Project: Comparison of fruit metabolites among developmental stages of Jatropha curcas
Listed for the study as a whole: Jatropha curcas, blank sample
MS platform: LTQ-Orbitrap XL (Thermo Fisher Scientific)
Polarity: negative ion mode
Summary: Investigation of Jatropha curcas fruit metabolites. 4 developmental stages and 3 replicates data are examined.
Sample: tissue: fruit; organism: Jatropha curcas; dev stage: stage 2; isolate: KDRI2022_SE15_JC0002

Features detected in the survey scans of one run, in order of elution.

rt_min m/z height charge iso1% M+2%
39.52 658.314 6.0e5 1 27 -
39.52 529.175 5.0e5 1 26 64
39.52 345.183 4.1e5 1 21 23
39.52 619.419 2.1e5 1 41 -
39.52 372.202 1.5e5 - - -
39.52 291.196 1.3e5 - - -
39.52 240.136 1.1e5 - - -
39.58 429.248 4.7e5 1 24 -
39.63 1145.683 7.7e5 - - -
39.63 1321.645 1.9e5 - - -
39.63 963.499 1.5e5 - - -
39.63 325.201 1.2e5 - - -
39.66 304.112 3.7e5 - - -
39.66 1319.647 2.3e5 - - -
39.72 485.281 7.2e5 1 32 7
39.78 125.024 2.0e5 - - -
39.78 877.329 1.3e5 - - -
39.78 264.967 1.2e5 - - -
39.84 395.110 1.0e5 - - -
39.90 1051.283 1.6e5 - - -
39.93 350.097 2.1e5 - - -
39.99 305.175 1.2e5 - - -
40.05 658.315 2.1e5 - - -
40.05 529.174 1.8e5 - - -
40.08 531.172 1.4e5 - - -
40.08 405.267 1.1e5 - - -
40.17 1082.507 9.5e5 1 49 65
40.17 925.533 6.7e5 1 43 15
40.17 976.531 9.6e4 1 50 -
40.20 313.238 1.8e5 - - -
40.20 1346.818 1.4e5 1 55 59
40.29 653.374 1.8e5 - - -
40.29 689.350 1.6e5 1 39 28
40.29 873.342 1.3e5 1 78 -
40.29 1137.652 1.3e5 1 72 -
40.32 593.271 3.6e5 1 31 -
40.32 502.292 3.6e5 1 22 -
40.32 1002.482 2.8e5 1 47 -
40.35 180.059 1.2e5 - - -
40.41 327.217 4.1e5 1 16 -
